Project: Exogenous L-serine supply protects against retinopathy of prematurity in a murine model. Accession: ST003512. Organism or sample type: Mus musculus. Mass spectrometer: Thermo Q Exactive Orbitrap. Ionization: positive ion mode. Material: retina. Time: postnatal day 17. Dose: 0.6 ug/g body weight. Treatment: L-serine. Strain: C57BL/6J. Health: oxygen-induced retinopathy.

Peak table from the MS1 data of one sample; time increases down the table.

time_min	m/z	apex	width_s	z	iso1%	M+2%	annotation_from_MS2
11.54	116.034	3.6e5	15	-	-	-
11.56	120.065	1.2e7	10	1	3	-
11.56	134.044	7.5e6	15	1	3	1
11.56	74.061	3.5e6	10	1	3	-
11.56	88.040	1.3e6	13	-	-	-
11.56	125.076	9.7e5	10	-	-	-
11.58	212.042	3.1e6	9	1	3	1
11.58	78.068	3.3e5	9	-	-	-
11.61	170.092	4.7e6	13	1	6	1
11.61	132.076	4.2e5	9	-	-	-
11.63	137.045	6.6e5	10	-	-	-
11.63	428.035	4.0e5	12	1	12	-
11.63	349.053	3.8e5	10	1	13	-
11.63	405.008	3.3e5	10	1	10	-
11.65	90.055	4.3e6	9	1	2	-
11.67	104.071	5.5e6	11	1	3	-
11.69	132.065	2.9e7	11	1	5	-
11.69	86.060	3.4e6	11	1	4	-
11.69	168.068	4.2e5	41	-	-	-
11.69	114.055	4.2e5	11	-	-	-
11.69	241.048	3.1e5	12	-	-	-
11.71	76.076	1.0e6	14	-	-	-
11.76	162.076	2.8e6	11	1	12	-
11.76	216.463	3.1e5	8	-	-	-
11.78	144.065	1.8e6	11	1	6	-
11.78	161.543	4.0e5	8	-	-	-
11.78	162.684	3.6e5	8	-	-	-
11.78	98.060	3.2e5	11	-	-	-
11.80	162.112	7.5e8	12	1	8	1	C7H16NO3+
11.80	146.117	4.9e6	12	1	5	-	C7H16NO2+
11.80	102.092	4.7e6	12	1	5	-
11.80	163.109	2.1e6	12	1	12	18
11.80	103.039	1.2e6	11	-	-	-
11.80	87.044	4.0e5	14	-	-	-
11.80	85.029	3.9e5	11	-	-	-
11.83	162.073	5.1e6	11	1	9	-
11.87	261.143	4.6e5	11	-	-	-
11.89	162.150	4.0e6	8	1	9	-
11.89	230.095	2.8e6	9	1	6	4	Ergothioneine, C9H16N3O2S [M]+
11.89	156.076	6.3e5	17	-	-	-
11.89	186.105	4.0e5	9	-	-	-
11.89	245.112	3.4e5	6	-	-	-
11.91	205.081	2.8e6	7	1	7	-	Glutamylglycine, C7H12N2O5 [M+H]+
11.91	168.076	4.3e5	8	-	-	-
11.94	276.118	6.7e6	7	1	9	-	C10H18N3O6+
11.94	94.062	3.7e5	8	-	-	-
11.96	231.144	4.8e5	8	-	-	-
11.96	231.169	2.8e5	15	-	-	-
11.98	215.169	5.3e5	10	-	-	-
12.00	132.103	6.4e6	5	1	5	-
12.03	132.049	8.2e6	13	1	5	-
12.03	72.056	5.1e5	11	-	-	-
12.05	90.055	2.2e7	17	1	2	-
12.05	133.073	1.0e7	16	1	5	-
12.05	114.066	8.2e6	16	1	4	-
12.05	131.658	4.7e5	10	-	-	-
12.05	132.497	3.9e5	8	-	-	-
12.05	131.660	3.7e5	11	-	-	-
12.05	132.494	3.6e5	14	-	-	-
12.08	132.076	9.2e8	17	1	4	-
12.08	87.079	5.8e5	11	-	-	-
12.08	525.284	3.3e5	8	-	-	-
12.08	87.056	3.1e5	16	-	-	-
12.08	115.050	3.0e5	14	-	-	-
12.10	263.145	8.5e6	11	1	8	-	C8H19N6O4+
12.12	132.104	7.8e6	14	-	-	-
12.12	131.660	2.9e5	8	-	-	-
12.12	235.024	2.7e5	14	-	-	-
12.14	133.052	3.8e5	5	-	-	-
12.16	133.060	7.3e5	14	-	-	-
12.16	132.100	2.7e5	17	-	-	-
12.20	169.058	6.7e5	6	-	-	-
12.22	147.076	5.8e7	12	1	5	1
12.22	130.050	4.3e7	12	1	4	12
12.22	84.045	1.4e7	12	1	4	-
12.22	229.154	9.5e5	13	1	14	-
12.22	148.073	3.9e5	10	-	-	-
12.24	132.104	2.7e6	12	-	-	-
12.24	101.071	7.9e5	10	-	-	-
12.24	233.914	2.7e5	17	-	-	-
12.27	147.109	3.8e5	10	-	-	-
12.31	168.043	1.2e6	11	1	2	-
12.33	110.027	5.4e6	10	1	2	4
12.33	83.061	2.5e6	11	1	4	-
12.33	92.017	4.3e5	8	-	-	-
12.36	129.066	1.6e7	10	1	4	-
12.36	217.129	5.8e6	10	1	7	-
12.36	241.154	1.4e6	15	1	12	-	C12H21N2O3+
12.36	124.087	3.4e5	37	-	-	-
12.38	132.048	1.2e6	15	-	-	-
12.38	118.079	7.1e5	22	-	-	-
12.43	489.113	1.5e6	9	1	15	4	C14H27N4O11P2+
12.43	132.104	1.1e6	9	-	-	-
12.43	112.051	5.5e5	9	-	-	-
12.49	132.049	1.1e6	8	1	5	-
12.51	118.086	1.0e7	11	1	5	-
12.51	100.076	2.3e6	11	1	5	-
12.51	350.154	1.3e6	7	1	11	-
12.51	132.104	1.0e6	12	-	-	-
12.51	87.044	6.0e5	11	-	-	-
